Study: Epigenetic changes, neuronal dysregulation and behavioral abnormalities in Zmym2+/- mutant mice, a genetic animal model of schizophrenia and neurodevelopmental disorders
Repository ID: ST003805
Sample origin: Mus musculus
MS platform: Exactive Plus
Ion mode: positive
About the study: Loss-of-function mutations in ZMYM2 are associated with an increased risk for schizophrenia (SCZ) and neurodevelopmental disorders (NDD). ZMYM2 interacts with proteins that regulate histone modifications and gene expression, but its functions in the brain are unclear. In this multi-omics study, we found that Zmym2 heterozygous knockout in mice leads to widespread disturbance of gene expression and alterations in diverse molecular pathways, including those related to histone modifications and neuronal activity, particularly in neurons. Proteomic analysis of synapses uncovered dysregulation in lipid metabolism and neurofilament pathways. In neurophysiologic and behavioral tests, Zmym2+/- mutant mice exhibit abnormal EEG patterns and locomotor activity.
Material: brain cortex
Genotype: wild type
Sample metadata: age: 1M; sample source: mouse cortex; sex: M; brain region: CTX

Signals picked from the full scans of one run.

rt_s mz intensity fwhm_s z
527 385.280 1.3e6 2 2
528 734.609 3.8e6 2 -
528 731.606 3.9e8 3 1
528 790.574 2.8e6 3 1
528 770.509 1.5e6 3 1
528 773.588 1.3e6 4 1
529 858.525 1.9e6 5 1
529 748.527 9.1e7 3 1
529 838.549 9.4e6 5 1
529 796.584 7.8e6 3 1
529 792.588 3.8e6 3 -
529 887.564 3.6e6 3 1
529 904.590 1.1e7 3 1
530 627.535 6.8e6 3 1
530 793.592 2.1e6 3 -
530 836.543 6.0e7 5 1
530 834.600 6.7e6 3 1
530 629.541 8.3e5 3 -
531 788.542 3.3e6 4 1
531 818.637 1.6e6 7 1
531 400.271 1.0e6 6 -
532 399.770 1.7e6 7 -
533 760.585 1.6e9 6 1
533 779.560 2.6e6 7 -
533 844.539 8.3e5 6 -
533 744.589 8.2e5 9 -
533 718.538 1.5e7 4 1
533 761.531 4.6e6 5 -
533 771.573 2.0e6 5 2
533 700.529 1.4e6 5 1
533 220.163 9.7e5 6 -
533 766.573 2.0e6 4 1
534 724.527 2.6e7 4 1
534 780.058 2.5e6 4 2
535 812.543 5.4e6 4 1
535 768.588 4.3e6 4 1
535 550.546 1.4e6 3 -
535 810.600 4.3e7 3 -
535 783.569 7.1e6 7 -
535 768.552 6.1e6 3 1
536 548.540 1.5e7 3 1
536 566.551 4.1e7 3 1
536 774.542 3.5e7 3 1
536 811.603 2.1e7 3 1
536 782.566 1.5e7 8 -
536 588.532 3.1e6 3 1
536 775.608 1.5e6 3 1
536 796.523 1.5e6 2 1
537 733.622 1.0e7 4 1
537 610.184 2.6e6 3 1
537 757.622 1.5e6 4 1
537 818.605 1.4e6 3 1
537 777.646 9.1e5 3 1
538 748.585 2.7e7 3 1
538 856.582 2.1e6 5 1
539 796.565 8.8e5 3 -
539 834.601 2.2e8 4 1
539 792.554 2.1e8 4 1
539 772.629 2.6e6 4 1
539 651.534 1.0e6 4 1
539 814.535 5.2e6 4 1
540 812.028 1.3e6 3 1
541 750.543 1.7e7 4 1
541 786.601 2.6e8 4 1
541 658.540 1.6e6 3 1
541 745.620 1.2e6 3 1
541 744.554 2.0e7 3 1
541 794.605 2.6e6 3 1
541 766.538 8.2e5 3 1
542 762.544 2.0e6 3 1
542 720.590 3.0e7 3 1
542 718.574 1.4e7 4 1
542 726.543 2.9e6 4 1
543 811.524 1.6e6 4 -
544 810.600 5.2e8 4 1
544 768.554 1.8e8 4 1
544 676.528 1.4e6 5 1
544 811.541 1.4e6 4 -
544 627.534 1.1e6 5 1
544 787.528 1.2e6 8 2
545 791.539 2.3e6 6 -
545 811.684 1.3e6 2 -
545 860.616 4.5e6 3 -
545 592.567 9.5e5 5 1
546 832.582 7.7e6 7 1
546 634.540 6.9e6 3 1
546 790.535 5.2e6 6 -
546 861.619 2.6e6 3 1
546 818.568 8.2e5 3 -
546 774.600 2.9e7 4 1
546 796.581 1.9e6 4 1
546 639.496 1.8e6 3 1
546 648.555 8.6e5 3 1
546 738.543 1.2e6 3 -
548 838.559 4.1e6 3 1
548 778.616 3.0e6 2 1
548 236.072 2.3e6 5 1
548 756.635 1.8e6 3 1
548 739.571 1.8e6 2 1
548 734.614 1.3e6 3 1
548 837.619 8.2e6 5 1
548 820.625 2.7e6 3 1
548 796.625 1.0e6 2 1
548 565.567 9.4e5 3 1
548 798.644 1.7e6 3 1
548 858.597 9.8e5 3 1
549 768.586 3.4e6 2 1
549 746.606 7.6e7 3 1
549 562.520 1.1e6 2 1
549 548.504 7.2e6 6 -
549 745.593 2.9e6 4 -
550 702.543 3.2e7 4 1
550 784.582 1.6e7 5 1
550 744.590 5.7e6 4 -
550 549.507 2.9e6 4 1
550 724.526 1.4e6 4 1
550 765.609 1.5e7 4 -
550 763.531 1.8e6 4 1
550 773.590 1.7e6 3 2
550 400.777 1.2e6 4 2
550 785.084 9.8e5 3 -
550 781.571 1.4e6 3 -
551 762.600 6.0e8 4 1
551 814.622 2.8e6 5 1
551 766.612 2.2e6 3 1
551 720.553 2.5e6 4 1
551 782.072 1.4e6 2 -
552 771.571 2.5e6 3 1
552 752.559 3.2e7 3 1
552 790.559 1.2e7 3 1
552 800.614 1.3e6 5 1
553 663.453 1.1e7 3 1
553 774.541 1.8e6 3 1
553 782.650 1.6e6 3 1
553 680.480 4.8e6 4 1
553 796.621 1.5e6 3 1
553 755.576 1.4e6 3 1
553 812.542 9.8e5 3 1
553 660.556 2.9e6 4 1
553 694.495 1.4e6 3 1
553 804.631 1.4e6 2 1
554 781.618 1.0e6 3 1
554 794.568 6.2e6 3 1
554 759.637 3.7e7 3 1
554 798.539 7.3e6 4 1
554 840.574 6.3e6 4 1
554 781.579 2.3e6 4 1
554 818.604 1.6e6 3 1
554 551.502 9.3e5 4 1
555 776.559 1.4e8 3 1
555 586.540 4.2e6 3 1
555 313.273 1.3e6 3 1
555 814.504 1.0e6 4 1
555 795.531 9.6e5 3 2
555 838.631 7.4e6 3 1
555 862.631 2.3e6 3 -
556 820.620 1.8e6 3 1
556 863.635 1.1e6 3 1
556 801.559 1.0e6 3 2
557 772.621 2.1e6 4 1
557 800.550 1.2e6 6 -
557 770.606 1.2e6 3 1
557 750.541 1.1e6 2 1
557 728.559 2.3e7 3 1
557 779.575 6.8e6 6 1
558 788.736 8.3e5 4 -
558 799.606 1.4e6 3 -
558 413.785 1.4e6 4 2
559 794.605 9.4e5 3 -
559 746.570 2.1e7 4 1
559 808.089 1.1e6 3 -
559 771.573 9.9e5 3 -
559 788.616 6.6e8 5 1
559 752.559 5.0e7 3 1
559 775.544 1.2e6 4 -
560 792.627 3.1e6 4 1
560 789.560 2.4e6 5 -
560 800.107 1.3e6 4 1
560 846.668 9.1e5 5 -
560 790.063 9.0e5 2 -
560 774.541 2.1e6 5 -
560 808.665 1.5e6 4 1
560 802.573 9.6e5 3 -
560 796.584 2.8e7 4 1
561 840.638 4.0e6 4 -
561 818.566 1.5e6 4 1
561 860.614 9.1e5 3 1
562 838.631 2.7e7 4 1
562 594.582 5.1e6 4 1
562 576.571 1.6e6 4 1
562 830.647 1.1e6 4 1
562 841.639 9.7e5 3 -
562 807.592 1.1e6 7 -
562 616.564 1.3e6 3 1
563 612.556 9.4e6 3 1
563 617.511 3.9e6 2 1
563 626.572 2.0e6 3 1
563 776.615 2.2e6 3 1
563 836.613 1.5e6 4 1
564 772.585 2.8e6 4 1
564 814.632 3.5e7 4 1
564 805.679 2.7e6 3 1
564 864.647 1.2e6 5 -
565 785.654 1.3e6 4 1
565 782.650 9.4e6 3 1
565 800.661 3.5e7 3 1
565 620.597 1.2e6 4 -
566 822.643 3.0e7 5 1
566 811.668 3.4e6 4 1
566 831.700 1.8e6 5 1
567 686.572 2.7e6 3 1
567 755.578 1.9e6 4 1
567 691.527 9.6e5 4 1
567 700.587 8.0e5 3 1
568 746.605 4.1e6 3 1
568 748.621 2.0e7 3 1
568 848.658 1.8e7 3 1
568 826.676 1.2e7 3 1
568 704.559 4.4e6 3 1
568 808.665 3.2e6 3 1
568 770.603 8.3e5 3 1
569 779.578 1.4e6 4 -
570 643.527 1.0e6 4 1
570 638.572 2.6e6 5 1
570 802.632 2.1e6 6 1
570 822.601 1.2e6 3 1
570 652.588 8.2e5 4 1
571 804.590 1.4e6 3 1
571 662.572 6.2e7 3 1
571 667.527 2.6e7 3 1
571 676.587 1.6e7 4 1
571 341.305 1.8e6 3 1
571 645.545 1.6e6 3 1
571 840.646 1.6e6 6 1
571 683.501 1.3e6 3 1
571 703.598 9.5e5 3 1
572 864.649 1.4e6 6 -
572 890.638 3.0e6 3 1
572 767.601 1.2e6 3 1
572 762.645 9.4e5 3 1
572 684.203 1.9e6 3 1
573 784.666 1.0e7 3 1
573 806.648 1.4e7 3 1
573 824.658 7.1e6 3 1
573 766.655 1.3e6 3 1
574 802.676 5.9e6 3 1
574 646.613 1.5e6 4 1
575 752.556 1.8e6 5 1
575 730.574 2.7e7 4 1
575 772.621 2.7e6 4 1
575 226.180 8.4e5 299 -
576 790.632 2.0e7 3 1
576 774.637 5.3e6 5 1
576 810.682 4.0e7 3 1
576 803.575 8.3e5 4 -
576 780.590 2.8e7 4 1
576 792.672 4.3e6 3 1
577 841.723 1.3e6 4 1
577 832.663 2.9e7 5 1
577 802.572 1.6e6 4 -
577 814.676 7.2e6 3 1
577 796.665 1.9e6 3 1
579 836.658 7.7e6 3 1
579 579.534 1.2e6 4 1
579 756.590 6.6e6 4 1
579 866.663 4.3e6 3 1
579 804.590 2.0e6 3 1
579 824.616 1.9e6 3 1
579 664.588 1.6e6 3 1
579 818.592 1.1e6 7 1
580 809.611 1.2e6 3 1
580 816.648 2.4e7 6 1
580 838.630 1.4e6 6 1
580 787.668 8.2e6 4 1
580 614.572 3.9e6 4 1
580 619.527 2.8e6 4 -
580 774.601 2.6e6 4 1
580 786.682 1.8e6 3 -
580 628.587 1.6e6 4 1
580 669.543 9.6e5 3 1
581 620.531 1.1e6 4 1
581 808.664 3.2e6 3 1
583 813.685 1.7e7 3 1
583 835.672 1.7e6 4 -
585 820.664 4.4e6 3 1
585 806.606 1.4e6 4 1
585 798.682 1.9e6 3 1
585 838.674 8.9e5 3 1
587 842.663 5.7e6 5 1
587 645.543 5.0e6 2 1
587 622.614 1.3e6 4 1
588 640.588 6.0e6 3 1
588 654.603 2.7e6 4 1
588 846.679 1.0e6 3 -
589 690.603 9.8e5 3 1
589 833.710 1.7e6 3 1
589 850.674 3.2e7 5 1
589 912.644 9.4e5 4 1
590 828.693 3.4e7 3 1
590 810.682 8.5e6 3 1
590 859.734 1.9e6 3 1
590 648.629 8.1e6 3 1
590 630.618 2.0e6 3 1
591 650.636 8.9e5 3 -
591 670.611 1.9e6 4 1
592 776.653 1.2e6 4 1
592 732.590 1.1e6 3 1
593 866.655 9.0e5 7 1
593 801.684 1.1e6 4 1
594 808.622 1.6e6 3 1
597 834.679 2.4e7 4 1
597 758.606 8.1e6 4 1
597 812.698 2.0e7 3 1
597 794.686 2.4e6 3 1
597 830.707 2.1e6 3 1
597 843.740 1.0e6 3 1
598 853.693 9.7e5 5 -
599 892.652 1.3e6 3 1
600 818.664 2.3e6 4 1
600 647.459 7.8e6 3 1
601 864.690 1.2e6 3 1
602 784.622 1.7e6 4 1
603 647.559 1.4e6 6 1
604 642.604 8.3e5 6 1
604 814.714 1.2e6 3 -
605 836.696 2.7e6 4 1
605 815.700 3.9e6 4 1
607 758.223 1.1e6 3 1
607 846.623 8.4e5 4 1
607 844.680 9.9e6 4 1
610 673.575 9.3e5 5 1
610 870.696 3.4e6 4 1
611 650.645 9.6e5 3 1
611 672.627 8.2e5 3 1
614 760.623 9.0e5 4 1
618 786.638 1.0e6 5 1
619 858.696 1.1e6 4 1
623 846.696 1.0e6 3 1
630 872.711 1.0e7 3 1
630 814.671 7.9e6 3 -
630 816.678 1.5e6 3 1
631 819.626 5.6e6 4 1
631 815.674 4.8e6 3 -
631 828.686 3.5e6 3 1
631 817.611 2.7e6 4 1
663 795.629 1.3e6 3 1
663 812.656 6.7e6 3 1
663 817.611 4.2e6 4 1
663 826.671 3.7e6 4 1
668 885.674 1.2e6 4 1
669 882.734 2.1e6 3 1
669 887.688 1.8e6 4 1
669 896.749 1.1e6 4 1
691 419.316 8.5e5 128 1
699 894.734 1.4e6 3 1
699 885.673 1.3e6 3 1
699 880.718 2.5e6 3 1
700 896.772 2.1e6 3 1
700 901.726 2.0e6 3 1
705 922.786 1.7e6 4 1
705 927.741 1.4e6 4 1
716 824.771 2.2e6 4 1
716 838.786 1.1e6 3 1
716 829.726 1.7e6 4 1
719 924.802 1.5e6 3 1
719 929.757 1.4e6 3 1
721 850.786 2.4e6 4 1
722 855.741 2.0e6 4 1
722 864.801 9.7e5 4 1
727 876.802 1.0e6 4 1
727 881.757 1.0e6 4 1
736 852.801 2.0e6 3 1
736 857.757 1.7e6 4 1
737 866.817 9.1e5 4 1
742 878.817 1.3e6 4 1
742 883.773 1.2e6 4 1
804 236.072 8.4e6 255 1
804 288.290 3.3e6 288 -
804 369.384 1.1e6 277 1
804 360.324 9.2e5 254 -
807 316.321 1.1e6 280 -
817 282.905 1.3e6 149 -
823 294.920 1.1e6 110 -
849 338.342 4.4e6 302 1
852 760.585 9.0e5 1 -
